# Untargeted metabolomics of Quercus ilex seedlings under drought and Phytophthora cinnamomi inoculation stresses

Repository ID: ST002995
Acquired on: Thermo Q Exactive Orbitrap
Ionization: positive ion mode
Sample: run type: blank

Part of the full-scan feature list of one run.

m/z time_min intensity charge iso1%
193.9297 0.37 2.7e5 - -
227.9560 0.37 2.3e5 - -
241.9355 0.37 2.2e5 - -
223.9880 0.37 2.1e5 - -
100.9316 0.37 2.0e5 - -
155.9744 0.37 6.3e5 - -
146.9741 0.37 5.7e5 - -
182.9615 0.37 5.5e5 - -
160.9898 0.37 3.0e5 - -
137.9639 0.37 2.6e5 - -
159.9453 0.37 2.3e5 - -
128.9635 0.37 2.2e5 - -
189.9771 0.37 2.1e5 - -
120.0231 0.38 7.6e5 - -
186.9581 0.38 4.9e5 - -
256.9397 0.38 3.9e5 - -
214.9530 0.38 3.8e5 - -
169.9900 0.38 3.6e5 - -
125.9859 0.38 1.8e6 - -
158.0026 0.38 1.4e6 - -
203.0159 0.38 1.3e6 - -
204.9686 0.38 1.3e6 - -
189.0003 0.38 1.2e6 - -
106.9917 0.38 1.2e6 - -
218.9842 0.38 1.1e6 - -
152.9972 0.38 8.9e5 - -
130.0077 0.38 7.5e5 - -
97.0074 0.38 5.2e5 - -
268.9666 0.38 4.8e5 - -
176.9733 0.38 4.3e5 - -
78.9968 0.38 2.9e5 - -
248.9670 0.38 2.6e5 - -
139.9764 0.38 2.1e5 - -
170.9899 0.39 1.0e6 - -
107.0281 0.39 8.5e5 - -
185.0055 0.39 6.2e5 - -
250.9561 0.39 4.4e5 - -
108.9580 0.39 4.3e5 - -
217.0316 0.39 3.3e5 - -
174.9848 0.39 3.0e5 - -
207.9854 0.39 2.6e5 - -
308.8992 0.39 2.1e5 - -
195.0441 0.39 1.9e5 - -
134.0351 0.39 1.7e6 - -
102.0090 0.39 1.2e6 - -
151.0449 0.39 1.2e6 - -
216.9954 0.39 9.5e5 - -
165.0241 0.39 9.4e5 - -
202.9799 0.39 8.9e5 - -
144.0322 0.39 5.5e5 - -
114.9874 0.39 5.3e5 - -
149.9716 0.39 5.3e5 - -
156.9745 0.39 5.0e5 - -
161.0292 0.39 4.5e5 - -
165.0605 0.39 4.3e5 - -
231.0110 0.39 3.9e5 - -
91.0238 0.39 3.6e5 - -
148.0144 0.39 3.4e5 - -
146.0296 0.39 3.3e5 - -
179.0397 0.39 3.2e5 - -
158.9720 0.39 2.7e5 - -
151.0351 0.39 2.6e5 - -
213.0002 0.39 2.5e5 - -
199.9851 0.39 2.4e5 - -
322.9152 0.39 2.1e5 - -
168.9570 0.40 1.8e6 - -
200.9126 0.40 1.6e6 - -
141.0136 0.40 1.6e6 - -
180.9013 0.40 1.5e6 - -
158.0122 0.40 1.5e6 - -
155.0292 0.40 1.5e6 - -
179.9024 0.40 1.3e6 - -
159.9689 0.40 1.2e6 - -
200.9831 0.40 1.1e6 - -
98.4704 0.40 1.0e6 - -
114.4836 0.40 9.2e5 - -
105.4782 0.40 8.8e5 - -
136.9308 0.40 8.3e5 - -
218.9574 0.40 7.7e5 - -
106.9630 0.40 7.6e5 - -
166.9861 0.40 7.3e5 - -
131.9611 0.40 6.7e5 - -
214.9282 0.40 6.3e5 - -
228.9075 0.40 6.3e5 - -
153.0069 0.40 6.3e5 - -
123.0030 0.40 6.0e5 - -
88.9523 0.40 5.9e5 - -
177.0069 0.40 5.8e5 - -
149.9527 0.40 5.7e5 - -
181.0016 0.40 5.6e5 - -
168.9228 0.40 5.5e5 - -
140.9614 0.40 5.2e5 - -
150.9130 0.40 5.1e5 - -
178.9013 0.40 5.1e5 - -
140.9522 0.40 5.0e5 - -
171.9914 0.40 4.8e5 - -
121.4913 0.40 4.7e5 - -
144.9805 0.40 4.5e5 - -
232.9730 0.40 4.2e5 - -
153.9077 0.40 3.8e5 - -
223.9285 0.40 3.7e5 - -
252.8839 0.40 3.7e5 - -
204.9780 0.40 3.5e5 - -
151.9077 0.40 3.2e5 - -
117.9455 0.40 3.1e5 - -
151.9494 0.40 3.1e5 - -
199.9131 0.40 3.0e5 - -
234.9074 0.40 2.9e5 - -
223.9627 0.40 2.9e5 - -
98.9751 0.40 2.9e5 - -
130.4966 0.40 2.6e5 - -
160.9596 0.40 2.5e5 - -
280.8787 0.40 2.3e5 - -
144.9478 0.40 2.2e5 - -
153.9482 0.40 2.0e5 - -
109.9784 0.40 1.5e6 - -
113.0187 0.40 1.5e6 - -
252.9181 0.40 1.0e6 - -
107.4757 0.40 9.6e5 - -
234.8734 0.40 8.6e5 - -
136.9529 0.40 6.0e5 - -
266.9338 0.40 5.7e5 - -
131.9740 0.40 4.9e5 - -
190.9626 0.40 4.3e5 - -
192.9850 0.40 4.2e5 - -
130.4917 0.40 3.2e5 - -
118.4840 0.40 3.1e5 - -
123.4888 0.40 3.0e5 - -
89.4652 0.40 3.0e5 - -
163.9873 0.40 2.8e5 - -
116.4810 0.40 2.5e5 - -
109.4787 0.40 2.4e5 - -
135.9561 0.40 2.3e5 - -
167.9634 0.40 2.1e5 - -
139.9630 0.40 2.0e5 - -
113.9839 0.40 1.9e5 - -
171.0284 0.41 3.7e5 - -
332.8842 0.41 3.5e5 - -
205.0115 0.41 3.2e5 - -
107.9502 0.41 2.2e5 - -
208.9903 0.42 2.3e5 - -
196.9543 0.42 2.3e5 - -
175.1186 0.43 1.5e6 - -
164.9297 0.43 1.5e6 - -
156.0418 0.43 1.3e6 - -
158.9637 0.43 1.1e6 - -
192.9921 0.43 6.9e5 - -
219.0262 0.43 6.6e5 - -
203.0313 0.43 5.6e5 - -
236.0712 0.43 5.0e5 - -
201.0157 0.43 3.9e5 - -
167.0308 0.43 3.1e5 - -
157.0831 0.43 2.6e5 - -
197.0417 0.43 2.6e5 - -
173.0780 0.44 7.1e5 - -
262.9065 0.44 3.3e5 - -
158.9217 0.44 2.5e5 - -
229.0678 0.44 2.0e5 - -
164.1279 0.45 5.0e5 - -
90.0912 0.45 3.2e5 - -
134.0445 0.46 2.3e5 - -
106.0861 0.46 7.0e5 - -
120.0653 0.46 2.4e5 - -
147.0761 0.46 2.2e5 - -
386.1650 0.46 2.0e5 - -
180.0863 0.47 1.6e6 - -
198.0970 0.47 1.4e6 - -
263.9923 0.47 1.2e6 - -
165.0755 0.47 1.1e6 - -
148.0602 0.47 9.4e5 - -
74.0962 0.47 7.2e5 - -
83.0489 0.47 5.4e5 - -
367.1206 0.47 4.6e5 - -
130.0497 0.47 4.1e5 - -
233.0628 0.47 4.0e5 - -
130.9648 0.47 3.8e5 - -
279.9872 0.47 3.7e5 - -
189.0366 0.47 3.7e5 - -
315.9636 0.47 2.6e5 - -
240.1074 0.47 2.2e5 - -
194.1021 0.48 4.5e5 - -
127.0738 0.48 2.7e5 - -
171.0285 0.48 2.6e5 - -
80.0493 0.48 8.2e5 - -
115.0388 0.48 7.8e5 - -
115.0364 0.49 1.7e6 - -
194.9795 0.49 3.2e5 - -
379.1206 0.49 2.7e5 - -
341.9194 0.49 2.2e5 - -
189.9759 0.49 2.0e5 - -
85.0282 0.49 2.0e6 - -
116.0704 0.49 1.9e6 - -
261.0367 0.49 1.8e6 - -
291.9872 0.49 1.7e6 - -
97.0283 0.49 1.4e6 - -
147.0649 0.49 1.4e6 - -
243.9427 0.49 8.7e5 - -
396.0344 0.49 7.2e5 - -
222.1121 0.49 6.3e5 - -
275.9923 0.49 5.6e5 - -
